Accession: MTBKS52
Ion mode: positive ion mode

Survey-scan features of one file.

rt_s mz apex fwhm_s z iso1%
43 414.892 1.3e2 4 - -
43 299.908 1.1e2 4 - -
43 415.889 1.1e2 4 - -
43 700.802 1.0e2 4 1 71
43 613.888 9.8e1 2 - -
43 231.930 9.8e1 4 - -
43 270.954 8.7e1 4 - -
43 610.894 8.0e1 3 - -
43 129.041 8.0e1 4 - -
43 441.886 6.5e1 4 - -
43 450.908 5.8e1 3 - -
43 584.903 5.5e1 4 - -
44 110.000 8.1e2 5 - -
44 111.011 3.1e2 5 - -
44 140.964 2.6e2 5 - -
44 526.909 1.1e2 3 - -
44 411.931 7.3e1 4 - -
44 112.970 7.1e1 5 - -
46 322.870 4.0e2 2 - -
47 274.877 3.1e2 3 - -
47 544.738 1.9e2 3 - -
47 276.875 8.9e1 3 - -
48 290.849 2.5e3 2 - -
48 206.885 1.5e3 2 - -
48 122.926 9.7e2 4 - -
48 292.851 7.8e2 3 - -
48 208.888 3.9e2 3 - -
48 458.777 3.3e2 3 - -
48 124.927 1.9e2 3 - -
48 460.774 1.6e2 3 - -
48 448.756 1.2e2 3 - -
48 790.567 9.6e1 2 - -
48 838.558 6.2e1 4 - -
48 626.701 5.7e1 4 - -
49 112.899 4.7e2 2 - -
49 204.874 2.1e2 3 - -
50 104.103 6.0e2 3 - -
50 171.019 2.4e2 2 - -
50 296.069 1.0e2 2 - -
50 166.920 9.2e1 2 - -
50 484.719 5.8e1 4 - -
50 310.830 1.1e2 4 - -
50 105.114 8.1e1 3 - -
51 258.114 1.6e2 3 - -
51 305.140 9.4e1 4 - -
51 134.049 6.6e1 5 - -
51 215.022 2.2e2 3 - -
51 174.897 1.5e2 5 - -
51 102.056 1.4e2 3 - -
52 104.072 1.5e2 2 - -
52 148.061 4.8e2 7 - -
52 147.079 2.7e2 4 - -
52 219.029 2.1e2 5 - -
52 203.055 7.7e1 4 - -
53 564.218 9.6e1 2 - -
53 455.117 1.1e3 2 - -
54 293.067 5.7e2 3 - -
55 116.069 4.7e2 3 - -
55 543.136 6.4e2 4 1 17
55 335.068 4.6e2 2 1 16
55 276.123 4.5e2 3 - -
55 325.116 4.1e2 4 - -
55 127.041 1.6e2 3 - -
55 503.215 1.4e2 3 - -
55 145.052 1.0e2 4 - -
55 163.062 6.3e1 4 - -
56 348.072 9.9e2 3 - -
56 263.018 5.0e2 9 - -
56 1065.323 1.7e2 3 - -
56 349.081 1.6e2 2 - -
56 123.057 1.2e2 2 - -
56 643.176 1.0e2 3 - -
56 514.134 9.5e1 3 - -
56 217.131 8.7e1 2 - -
56 307.090 6.7e1 3 - -
56 613.170 6.6e1 4 - -
56 835.266 6.5e1 2 - -
56 146.094 5.7e1 3 - -
56 381.068 3.3e3 4 - -
56 382.085 7.7e2 6 - -
56 383.084 6.7e2 5 1 15
56 365.109 5.2e2 5 1 19
56 723.204 5.1e2 3 1 25
56 707.223 1.5e2 4 1 31
56 613.162 9.6e1 3 - -
57 460.206 4.6e2 3 - -
57 118.087 2.9e2 3 - -
58 517.012 1.3e2 8 - -
58 859.126 9.2e1 5 - -
58 585.109 6.0e1 4 - -
59 242.991 4.9e2 4 - -
59 277.038 1.6e2 8 - -
59 280.952 9.0e1 3 - -
60 104.108 1.5e2 18 - -
79 118.088 2.6e2 3 1 10
79 152.059 5.9e1 3 - -
80 349.079 1.6e2 3 - -
81 185.010 5.7e1 3 - -
86 150.060 1.4e2 7 - -
86 133.035 8.7e1 6 - -
89 169.016 1.7e2 4 1 8
89 449.982 7.2e1 4 - -
90 242.994 1.9e2 5 - -
91 437.978 2.0e2 5 - -
91 111.011 5.8e1 5 - -
91 157.016 5.4e1 6 - -
91 129.020 1.9e2 5 - -
91 393.990 1.8e2 3 - -
91 139.005 1.6e2 5 - -
91 438.984 1.4e2 4 - -
91 230.993 5.7e1 3 - -
93 337.092 2.1e2 4 1 25
93 673.185 7.6e1 3 - -
104 182.085 6.9e1 7 - -
108 123.045 2.9e2 11 - -
108 696.089 6.4e1 3 - -
109 322.089 4.7e2 4 2 36
109 643.172 3.7e2 2 1 27
109 514.128 1.1e2 3 - -
109 330.066 8.4e1 3 - -
109 323.087 8.2e1 5 2 29
109 130.052 6.8e1 3 - -
109 385.092 5.6e1 4 - -
110 332.140 1.5e2 3 - -
111 113.038 6.0e1 4 - -
112 101.025 8.3e1 5 - -
113 182.079 6.7e2 2 - -
113 613.163 4.6e2 3 - -
113 165.055 4.3e2 11 - -
113 307.082 4.2e2 4 2 26
113 136.077 2.4e2 4 - -
113 147.048 1.0e2 5 - -
113 183.087 9.6e1 4 - -
113 308.088 9.5e1 4 - -
113 615.174 7.9e1 4 - -
113 355.084 6.7e1 3 - -
113 166.063 6.0e1 9 - -
113 346.063 9.1e1 2 - -
114 241.155 5.7e1 4 - -
115 170.049 5.4e1 5 - -
117 132.101 4.6e2 5 - -
117 348.074 3.1e2 3 - -
118 260.165 6.4e1 6 - -
119 269.114 3.6e2 5 - -
119 136.063 2.7e2 2 - -
122 132.097 6.5e2 3 - -
122 152.060 9.1e1 4 - -
123 133.109 9.6e1 4 - -
126 158.965 5.5e1 8 - -
126 346.120 1.3e2 3 - -
127 334.164 1.1e2 4 - -
130 229.157 1.3e2 5 - -
131 261.147 7.5e1 3 - -
131 568.139 8.2e1 5 - -
136 160.079 9.3e1 3 - -
137 538.137 9.5e1 4 - -
143 217.156 6.4e1 3 - -
146 169.052 5.7e1 4 - -
148 247.132 9.6e1 2 - -
150 350.005 5.4e1 2 - -
153 121.086 2.0e2 3 - -
153 103.056 6.0e1 3 - -
153 149.059 5.8e1 3 - -
155 137.062 7.1e1 3 - -
158 384.122 1.5e2 2 - -
159 370.009 7.1e1 4 - -
160 281.156 1.7e2 4 1 20
162 221.127 7.5e1 4 - -
162 220.119 5.7e2 2 - -
162 202.110 5.7e1 3 - -
164 219.137 2.1e2 3 - -
165 246.148 5.4e1 3 - -
167 260.162 7.3e1 4 - -
170 219.052 1.5e2 4 - -
171 233.155 1.5e2 2 - -
171 203.140 1.3e2 3 - -
174 231.175 6.7e1 3 - -
175 474.178 5.9e2 3 1 28
175 243.142 6.1e1 5 - -
181 158.965 6.7e1 46 - -
183 501.130 3.2e2 3 - -
185 231.173 9.9e1 4 - -
185 253.125 6.8e1 2 - -
186 229.157 9.4e1 7 - -
186 757.191 5.5e1 3 - -
188 448.197 8.2e2 3 1 25
189 700.167 9.0e1 3 - -
191 205.096 5.4e2 2 - -
191 189.075 1.8e2 4 - -
193 483.054 5.9e1 3 - -
193 307.172 1.3e2 3 - -
194 237.130 5.8e1 3 - -
195 561.246 2.9e2 3 - -
198 359.233 1.2e2 2 - -
198 338.093 8.3e1 4 - -
199 158.965 7.1e1 15 - -
200 231.173 3.0e2 3 - -
200 261.150 8.5e1 3 - -
202 581.154 5.7e1 5 - -
210 611.162 1.3e2 4 - -
